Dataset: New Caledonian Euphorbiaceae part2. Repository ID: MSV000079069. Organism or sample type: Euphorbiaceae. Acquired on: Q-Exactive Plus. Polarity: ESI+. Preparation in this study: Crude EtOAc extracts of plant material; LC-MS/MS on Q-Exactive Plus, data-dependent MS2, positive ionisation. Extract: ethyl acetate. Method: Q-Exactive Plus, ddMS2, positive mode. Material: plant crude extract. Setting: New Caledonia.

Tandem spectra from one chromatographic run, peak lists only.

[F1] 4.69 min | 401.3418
81.070,62; 95.086,100; 107.086,61; 109.102,57; 119.086,44; 121.101,70; 123.117,52; 133.101,64; 135.117,58; 147.117,38; 163.148,38; 175.148,49; 189.164,52; 217.195,61

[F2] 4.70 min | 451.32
95.086,71; 107.086,100; 109.101,69; 119.086,67; 121.101,95; 133.102,94; 147.117,72; 157.101,52; 159.117,69; 171.117,58; 173.132,69; 185.132,64; 187.148,51; 241.159,51

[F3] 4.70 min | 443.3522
81.070,47; 95.086,60; 107.086,46; 109.101,49; 119.086,37; 121.101,100; 123.117,43; 133.101,51; 135.117,45; 147.117,42; 159.117,44; 161.132,46; 175.148,37; 187.148,35

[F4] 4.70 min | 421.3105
85.065,100; 95.086,80; 107.086,73; 119.086,64; 121.101,86; 133.101,100; 137.096,79; 145.101,75; 147.117,68; 149.096,79; 159.117,83; 161.133,61; 173.132,97; 421.309,95

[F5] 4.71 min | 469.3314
81.070,51; 95.086,100; 107.086,74; 109.101,74; 119.086,52; 121.101,89; 133.101,59; 135.117,53; 147.117,48; 159.117,57; 161.132,54; 173.132,58; 175.148,50; 187.148,69

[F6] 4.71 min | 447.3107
95.086,54; 107.086,70; 119.086,71; 121.101,69; 133.101,75; 135.117,78; 147.117,75; 149.132,51; 159.117,50; 177.127,48; 195.138,57; 229.159,100; 393.278,56; 411.289,52

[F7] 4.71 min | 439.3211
85.065,33; 95.086,51; 107.086,40; 109.101,48; 119.086,33; 121.101,49; 133.101,45; 135.080,47; 137.096,100; 147.117,32; 149.096,43; 159.117,29; 161.132,30; 173.132,36

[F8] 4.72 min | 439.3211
85.065,33; 95.086,41; 107.086,38; 109.101,36; 121.101,39; 133.101,45; 135.080,53; 137.096,100; 145.101,25; 147.117,32; 149.096,42; 159.117,29; 161.132,26; 173.132,30

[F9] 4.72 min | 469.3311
95.086,82; 107.086,75; 109.101,69; 119.086,60; 121.101,100; 133.101,62; 135.117,56; 145.101,53; 147.117,65; 159.117,60; 161.132,56; 173.132,61; 175.148,50; 187.148,60

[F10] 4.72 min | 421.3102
85.065,89; 95.086,91; 107.086,76; 109.101,67; 119.086,69; 121.101,80; 133.101,100; 137.096,83; 145.101,77; 147.117,63; 149.096,91; 159.117,78; 161.132,65; 173.132,94

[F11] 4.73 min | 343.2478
57.034,52; 57.071,56; 67.055,55; 69.071,84; 81.070,94; 83.086,100; 93.070,40; 95.086,98; 97.102,63; 107.086,42; 109.101,68; 121.101,71; 135.117,71; 149.132,47

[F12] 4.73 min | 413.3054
95.086,29; 107.086,38; 109.101,30; 119.086,35; 121.101,30; 133.101,50; 147.117,26; 173.132,24; 177.127,40; 259.206,27; 271.205,100; 377.283,32; 395.294,34; 413.305,28

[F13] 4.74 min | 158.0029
55.935,13; 74.938,9; 76.934,5; 78.998,18; 97.008,28; 102.092,4; 106.992,100; 115.964,23; 117.960,15; 125.003,93; 128.951,18; 133.975,3; 135.945,8; 146.961,4

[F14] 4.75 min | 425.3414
81.070,64; 95.086,100; 107.086,91; 109.101,86; 119.086,54; 121.101,95; 123.117,48; 133.101,68; 135.117,73; 147.117,56; 161.132,63; 175.148,63; 187.148,45; 189.164,66

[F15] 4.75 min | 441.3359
81.070,56; 85.065,84; 95.086,100; 107.086,78; 109.101,71; 121.101,97; 133.101,74; 135.117,59; 145.101,57; 147.117,82; 161.132,67; 173.133,60; 175.148,62; 187.148,62

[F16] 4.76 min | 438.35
95.086,100; 107.086,93; 109.102,94; 119.086,88; 121.101,89; 133.101,95; 135.117,69; 145.101,62; 147.117,86; 159.117,79; 161.133,71; 173.132,81; 175.148,65; 187.148,65

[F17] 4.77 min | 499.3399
481.329,100; 482.332,24; 499.340,83

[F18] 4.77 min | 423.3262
85.065,83; 95.086,100; 107.086,84; 109.102,74; 119.086,64; 121.101,74; 133.101,79; 135.117,66; 145.101,84; 147.117,74; 159.117,81; 161.133,75; 187.148,70; 423.326,85

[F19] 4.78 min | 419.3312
81.070,42; 95.086,63; 107.086,52; 109.102,56; 119.086,49; 121.101,44; 133.101,66; 135.117,44; 147.117,51; 159.117,49; 173.133,50; 175.148,58; 199.148,48; 419.331,100

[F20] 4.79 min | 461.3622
85.065,70; 95.086,98; 107.086,63; 109.101,62; 121.101,100; 133.101,70; 135.117,61; 147.117,74; 161.132,63; 163.148,53; 175.148,68; 177.164,63; 187.148,72; 189.164,96

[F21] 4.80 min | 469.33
81.070,51; 95.086,75; 107.086,91; 109.101,73; 119.086,68; 121.101,93; 133.101,100; 145.101,60; 147.117,75; 159.117,70; 161.133,69; 173.133,63; 175.148,52; 187.148,54

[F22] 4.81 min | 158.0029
55.935,14; 74.938,10; 76.933,5; 78.998,20; 97.008,32; 102.092,4; 106.992,99; 115.964,28; 117.960,18; 125.003,100; 128.951,16; 133.975,4; 135.945,9; 146.961,5

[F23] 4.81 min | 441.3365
85.065,100; 95.086,90; 107.086,80; 109.101,72; 119.086,64; 121.101,93; 133.101,86; 135.117,65; 145.101,63; 147.117,99; 159.117,60; 161.132,82; 175.148,64; 187.148,93

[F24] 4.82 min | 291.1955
57.071,100; 67.055,20; 81.070,16; 85.065,85; 93.070,15; 95.050,22; 109.101,20; 119.086,14; 137.096,26; 163.112,15; 179.107,16; 207.138,20; 245.190,14; 291.195,12

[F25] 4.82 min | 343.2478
57.034,50; 57.071,55; 67.055,55; 69.070,88; 71.086,42; 81.070,93; 83.086,100; 95.086,97; 97.102,63; 107.086,43; 109.101,71; 121.101,66; 135.117,69; 149.132,47

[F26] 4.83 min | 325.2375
57.071,46; 67.055,56; 69.071,72; 81.070,100; 83.086,84; 95.086,96; 97.102,56; 107.086,42; 109.102,71; 121.101,76; 123.117,41; 135.117,68; 149.133,49; 205.195,38

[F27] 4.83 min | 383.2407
95.086,4; 279.181,5; 297.164,5; 309.192,12; 310.193,8; 311.179,17; 327.203,8; 329.190,52; 345.212,4; 347.201,100; 349.195,5; 355.205,6; 367.206,10; 383.240,77

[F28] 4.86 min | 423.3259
85.065,100; 95.086,71; 107.086,76; 109.101,64; 119.086,55; 121.101,82; 133.101,80; 135.117,63; 147.117,81; 159.117,70; 161.132,63; 173.133,54; 175.148,62; 203.143,64

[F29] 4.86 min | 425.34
81.071,46; 85.065,49; 95.086,100; 107.086,71; 109.102,80; 119.086,50; 121.102,78; 123.117,45; 133.102,66; 135.117,51; 147.117,67; 159.117,43; 161.133,70; 175.149,53

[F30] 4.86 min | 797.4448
303.122,1; 309.192,1; 327.201,1; 345.213,2; 383.230,3; 437.194,100; 438.199,13; 772.391,1

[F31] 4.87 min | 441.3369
85.065,66; 95.086,89; 107.086,69; 109.102,93; 119.086,58; 121.101,100; 133.101,89; 135.117,76; 147.117,75; 159.117,59; 161.133,75; 175.148,74; 201.164,58; 203.143,56

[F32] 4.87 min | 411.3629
81.071,59; 95.086,100; 107.086,43; 109.102,73; 119.086,33; 121.102,55; 123.117,49; 135.117,41; 147.117,30; 149.133,38; 161.133,44; 163.148,35; 175.148,45; 189.164,40

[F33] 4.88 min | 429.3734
81.070,71; 95.086,100; 107.086,55; 109.101,99; 119.086,32; 121.101,68; 123.117,86; 133.101,30; 135.117,92; 149.133,51; 163.148,35; 189.164,37; 203.179,29; 215.180,54

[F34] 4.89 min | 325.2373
57.071,44; 64.081,63; 67.055,51; 69.070,58; 81.070,100; 83.086,68; 93.070,42; 95.086,87; 97.102,53; 107.086,39; 109.102,77; 121.102,58; 135.117,73; 149.133,34

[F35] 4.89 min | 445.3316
81.070,49; 93.070,40; 95.086,100; 107.086,56; 109.102,51; 119.086,46; 121.102,97; 133.101,44; 135.117,69; 147.117,40; 149.133,38; 161.133,44; 163.148,39; 175.148,52

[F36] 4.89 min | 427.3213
95.086,65; 107.086,48; 109.102,53; 121.101,73; 133.101,65; 135.117,56; 147.117,65; 161.133,100; 173.132,43; 175.148,61; 187.148,55; 189.164,46; 201.164,68; 409.311,56

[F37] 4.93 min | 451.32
95.086,59; 107.086,73; 109.102,75; 119.086,59; 121.102,70; 133.102,79; 135.081,100; 137.097,92; 145.102,44; 149.096,66; 159.117,40; 161.133,43; 171.117,48; 173.133,40

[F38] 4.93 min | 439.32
81.071,49; 95.086,100; 107.086,67; 109.102,76; 119.086,55; 121.102,79; 133.102,74; 135.117,66; 145.102,51; 147.117,59; 159.117,53; 161.133,58; 173.133,49; 187.149,49

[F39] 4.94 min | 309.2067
71.086,100; 83.086,22; 93.070,23; 95.050,27; 95.086,33; 99.081,91; 105.070,21; 107.086,23; 123.081,26; 151.112,44; 175.112,27; 179.107,33; 193.122,36; 245.190,23

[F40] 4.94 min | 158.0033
55.935,12; 74.938,9; 76.934,5; 78.998,18; 97.008,29; 102.092,5; 106.992,96; 115.964,26; 117.960,15; 125.003,100; 128.951,15; 133.975,4; 135.945,7; 146.962,4

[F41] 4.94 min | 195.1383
67.055,61; 79.055,37; 81.034,39; 81.070,100; 83.050,27; 91.055,25; 93.070,73; 95.086,50; 107.086,35; 133.101,30; 135.117,50; 159.117,27; 166.996,44; 185.006,33

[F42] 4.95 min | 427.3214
64.061,49; 81.070,52; 95.086,97; 107.086,54; 109.101,64; 119.086,48; 121.102,73; 133.101,71; 135.117,66; 147.117,79; 161.133,100; 175.148,57; 201.164,83; 409.309,58

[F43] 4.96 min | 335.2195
54.023,6; 64.058,100; 131.008,6; 149.122,6; 195.099,11; 335.219,100

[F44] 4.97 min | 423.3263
95.086,97; 107.086,86; 109.102,98; 119.086,66; 121.101,89; 133.101,74; 145.101,88; 147.117,66; 159.117,83; 161.133,81; 187.148,100; 199.148,80; 201.164,77; 423.325,69

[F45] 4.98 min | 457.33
81.070,42; 95.086,58; 107.086,37; 109.102,46; 121.102,46; 123.117,100; 147.117,42; 187.148,52; 189.164,34; 215.179,34; 217.195,96; 227.180,53; 255.211,39; 301.217,39

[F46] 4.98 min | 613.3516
115.964,52; 116.972,100; 411.183,19; 413.199,39; 437.198,16; 453.231,30; 471.240,65; 485.290,18; 513.250,32; 529.285,78; 531.254,65; 547.294,36; 589.338,43; 590.338,17

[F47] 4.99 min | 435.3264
69.071,71; 81.070,54; 95.086,57; 107.086,83; 119.086,57; 121.101,79; 133.101,83; 137.096,100; 145.101,48; 147.117,50; 149.096,48; 173.133,61; 199.148,54; 435.326,47

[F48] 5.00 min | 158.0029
55.935,11; 74.938,11; 76.934,6; 78.998,18; 97.008,30; 102.092,4; 106.992,96; 115.964,31; 117.960,19; 125.003,100; 128.951,14; 133.975,6; 135.945,7; 146.961,4

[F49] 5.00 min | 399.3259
81.070,55; 95.086,100; 107.086,57; 109.101,68; 119.086,45; 121.101,70; 133.101,59; 135.117,44; 147.117,54; 149.133,46; 161.132,69; 163.148,56; 175.148,59; 381.315,49

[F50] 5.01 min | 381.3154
64.019,62; 81.070,95; 95.086,100; 107.086,86; 109.102,75; 119.086,59; 121.101,77; 133.101,69; 135.117,69; 147.117,68; 149.132,54; 161.132,54; 175.148,56; 381.315,55

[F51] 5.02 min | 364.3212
57.071,2; 86.061,3; 88.076,7; 91.055,100; 92.058,3; 102.092,5; 118.086,5; 242.248,12; 254.248,3; 256.263,50; 257.267,4; 272.258,31; 273.262,2; 364.321,26

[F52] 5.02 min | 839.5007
472.290,3; 518.295,42; 519.299,8; 573.338,10; 601.331,13; 627.382,6; 632.375,21; 633.380,3; 645.395,11; 646.398,3; 712.437,11; 811.506,23; 812.509,7; 839.500,100

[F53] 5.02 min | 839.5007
518.295,73; 519.299,32; 573.339,16; 601.332,20; 602.337,12; 627.383,9; 632.373,31; 633.378,21; 645.397,14; 646.398,13; 712.437,15; 811.505,29; 812.508,31; 839.500,100

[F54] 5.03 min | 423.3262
95.086,100; 107.086,78; 109.102,84; 119.086,66; 121.101,84; 133.101,68; 135.117,59; 147.117,61; 159.117,58; 161.133,62; 173.133,62; 175.148,54; 187.148,57; 201.164,56

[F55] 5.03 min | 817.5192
84.081,2; 100.112,100; 101.116,3; 128.107,5; 129.066,3; 156.102,3; 225.124,2; 256.166,11; 308.197,12; 336.191,7; 383.265,2; 407.266,12; 435.257,4; 436.258,2

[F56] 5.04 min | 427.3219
95.086,42; 107.086,42; 109.102,37; 119.086,26; 121.102,51; 133.102,100; 135.117,27; 147.117,42; 149.133,27; 159.117,33; 161.133,71; 187.149,42; 201.164,27; 205.159,24

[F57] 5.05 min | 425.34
81.071,60; 95.086,100; 107.086,66; 109.102,81; 119.086,42; 121.102,73; 123.117,44; 133.102,47; 135.117,51; 147.117,44; 161.133,51; 175.149,44; 187.148,37; 189.164,36

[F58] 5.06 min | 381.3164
81.071,67; 95.086,97; 107.086,80; 109.102,100; 121.102,76; 133.101,60; 135.117,57; 147.117,57; 149.133,55; 161.133,65; 163.148,77; 175.148,66; 189.164,69; 381.316,53

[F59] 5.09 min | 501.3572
64.087,34; 64.091,31; 81.070,25; 95.086,100; 107.086,35; 109.102,31; 119.086,26; 121.102,34; 133.102,41; 135.117,25; 147.116,32; 187.148,38; 189.163,28; 423.327,30

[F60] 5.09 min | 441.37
81.070,57; 95.086,100; 107.086,51; 109.102,66; 119.086,42; 121.102,61; 123.117,40; 133.101,60; 135.117,44; 137.132,49; 147.117,52; 161.133,53; 173.133,40; 187.149,46

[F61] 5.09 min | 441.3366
81.070,79; 95.086,100; 107.086,61; 109.102,72; 119.086,44; 121.101,56; 123.117,46; 133.101,54; 135.117,54; 137.133,56; 147.117,44; 149.133,36; 161.133,44; 175.148,39

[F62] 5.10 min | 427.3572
81.070,65; 95.086,100; 107.086,32; 109.102,47; 121.101,35; 123.117,38; 133.101,30; 135.117,34; 137.133,74; 147.117,26; 149.132,26; 159.117,23; 161.132,28; 187.148,24

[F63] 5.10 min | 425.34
64.000,33; 81.070,70; 95.086,100; 107.086,53; 109.102,85; 119.086,41; 121.101,67; 123.117,48; 133.101,44; 135.117,41; 147.117,48; 149.133,33; 173.133,34; 187.148,35

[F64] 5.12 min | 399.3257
81.070,41; 95.086,70; 107.086,58; 109.102,62; 119.086,43; 121.101,64; 123.117,35; 133.101,100; 135.117,42; 147.117,49; 149.133,42; 159.117,36; 161.133,54; 175.148,42

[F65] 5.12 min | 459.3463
85.065,62; 95.086,100; 107.086,77; 109.101,83; 111.081,54; 119.086,68; 121.101,74; 133.101,71; 147.117,80; 149.133,54; 161.132,65; 173.132,64; 187.148,94; 189.164,54

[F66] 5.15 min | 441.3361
81.070,61; 95.086,100; 107.086,49; 109.101,67; 119.086,35; 121.101,57; 123.117,39; 133.101,34; 135.117,47; 137.132,47; 147.117,41; 149.132,32; 159.117,31; 161.132,40

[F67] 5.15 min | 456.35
81.070,74; 95.086,100; 107.086,63; 109.101,81; 119.086,48; 121.101,76; 123.117,62; 133.101,46; 135.117,51; 137.132,54; 145.101,38; 147.117,55; 159.117,40; 161.133,43

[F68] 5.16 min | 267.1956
67.055,8; 69.070,9; 71.086,100; 81.070,12; 83.086,11; 93.070,8; 95.086,11; 99.081,50; 107.049,10; 107.086,7; 109.102,6; 133.101,9; 149.096,11; 151.112,25

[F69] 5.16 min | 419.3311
95.086,77; 107.086,62; 109.101,54; 119.086,60; 121.101,63; 133.101,71; 135.117,58; 145.101,45; 147.117,64; 159.117,56; 173.132,60; 199.148,55; 201.164,52; 419.331,100

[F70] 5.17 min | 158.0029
55.935,10; 74.938,13; 76.934,7; 78.998,18; 97.008,30; 102.092,5; 106.992,97; 115.964,34; 117.960,23; 125.003,100; 128.951,13; 133.975,5; 135.945,6; 135.970,4

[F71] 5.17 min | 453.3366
63.994,65; 83.086,69; 95.086,75; 97.102,100; 107.086,85; 109.102,79; 119.086,79; 121.101,93; 133.101,100; 135.117,58; 147.117,91; 161.133,60; 173.133,59; 175.148,62

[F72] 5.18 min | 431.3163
85.065,100; 95.086,64; 109.101,40; 111.081,69; 121.101,39; 135.117,45; 139.075,47; 145.101,47; 147.117,31; 159.117,37; 175.149,35; 199.148,31; 213.164,39; 395.294,31

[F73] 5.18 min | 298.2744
55.055,6; 57.071,7; 69.071,19; 71.086,5; 81.070,13; 83.086,12; 95.086,15; 97.102,12; 109.102,14; 112.112,6; 123.117,9; 154.123,5; 280.264,100; 281.267,12

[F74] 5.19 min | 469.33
64.000,52; 81.071,57; 95.086,100; 107.086,77; 109.101,80; 119.086,66; 121.101,88; 133.101,83; 135.117,49; 137.096,83; 147.117,74; 159.117,66; 161.133,66; 173.133,50

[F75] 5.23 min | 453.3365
95.086,60; 107.086,54; 109.102,59; 119.086,55; 121.102,85; 133.101,60; 135.117,50; 137.096,100; 147.117,58; 149.096,45; 159.117,52; 161.133,55; 173.133,60; 175.148,52

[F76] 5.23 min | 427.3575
81.070,82; 95.086,100; 97.102,27; 107.086,50; 109.102,94; 119.086,27; 121.101,57; 123.117,55; 133.101,28; 135.117,45; 147.117,27; 149.133,35; 161.133,29; 175.148,28

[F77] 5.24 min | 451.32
95.086,67; 107.086,68; 109.102,71; 119.086,56; 121.101,78; 133.101,73; 135.080,62; 137.096,100; 145.101,50; 147.117,51; 149.096,61; 159.117,55; 161.133,52; 173.133,54

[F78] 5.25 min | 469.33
81.070,47; 95.086,93; 107.086,90; 109.102,81; 119.086,73; 121.101,100; 133.101,75; 135.117,49; 145.101,53; 147.117,48; 159.117,69; 161.132,48; 173.133,56; 187.148,57

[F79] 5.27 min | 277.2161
55.055,16; 67.055,28; 69.070,20; 79.055,58; 81.070,42; 93.070,100; 95.086,35; 107.086,65; 109.101,18; 121.101,74; 133.101,16; 135.117,66; 149.132,26; 277.216,14

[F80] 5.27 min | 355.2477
67.055,78; 69.070,50; 81.070,100; 93.070,50; 95.086,82; 107.086,36; 109.102,56; 119.086,33; 121.101,58; 123.117,37; 135.117,31; 137.096,68; 139.112,74; 277.217,27

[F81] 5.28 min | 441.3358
85.065,88; 95.086,100; 107.086,85; 109.101,77; 119.086,57; 121.101,99; 133.101,83; 135.117,62; 145.101,55; 147.117,90; 159.117,55; 161.132,87; 175.148,57; 187.148,76

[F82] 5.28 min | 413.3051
81.070,61; 95.086,86; 107.086,100; 109.102,64; 119.086,58; 121.101,75; 133.101,86; 135.117,49; 147.117,64; 159.117,48; 161.133,50; 173.132,52; 175.149,41; 187.148,45

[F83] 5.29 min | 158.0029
55.935,9; 74.938,14; 76.933,7; 78.998,18; 92.948,4; 97.008,30; 102.092,5; 106.992,97; 115.964,38; 117.960,22; 125.003,100; 128.951,11; 133.975,6; 135.945,6

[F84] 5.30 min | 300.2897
56.050,2; 57.071,16; 58.066,38; 69.071,2; 71.086,12; 81.070,2; 83.086,2; 85.102,8; 95.086,2; 104.071,60; 107.086,2; 252.269,2; 282.279,5; 300.289,100

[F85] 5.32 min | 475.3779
81.070,30; 95.086,87; 107.086,36; 109.102,78; 121.101,54; 123.117,100; 133.101,42; 135.081,33; 135.117,54; 147.117,34; 149.133,35; 161.133,32; 189.164,30; 217.159,58

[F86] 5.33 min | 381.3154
81.070,59; 95.086,73; 107.086,58; 109.102,73; 119.086,47; 121.101,61; 133.101,100; 135.117,46; 147.117,56; 161.133,44; 175.148,47; 187.148,60; 203.180,46; 381.316,44

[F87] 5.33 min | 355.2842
55.055,53; 57.034,27; 67.055,58; 69.071,80; 81.070,100; 83.086,59; 93.070,34; 95.086,84; 97.102,35; 107.086,30; 109.101,47; 121.102,31; 123.117,22; 135.117,23

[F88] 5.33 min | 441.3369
81.070,52; 85.065,68; 95.086,100; 107.086,87; 109.101,74; 121.101,97; 123.117,47; 133.101,60; 135.117,80; 145.101,55; 147.117,67; 161.132,48; 173.132,56; 187.148,50

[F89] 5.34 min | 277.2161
55.055,13; 67.055,27; 69.070,15; 79.055,57; 81.070,32; 93.070,100; 95.086,27; 107.086,63; 109.101,15; 119.086,12; 121.101,65; 133.101,14; 135.117,59; 149.132,27

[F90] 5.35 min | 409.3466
81.070,59; 95.086,97; 107.086,67; 109.101,100; 119.086,47; 121.101,80; 123.117,51; 133.101,53; 135.117,53; 147.117,47; 149.132,42; 161.132,52; 175.148,40; 189.164,42

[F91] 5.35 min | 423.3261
85.065,90; 95.086,93; 107.086,61; 109.102,100; 119.086,57; 121.102,72; 133.101,89; 135.117,62; 145.101,66; 147.117,82; 159.117,83; 161.133,57; 173.133,87; 187.148,72
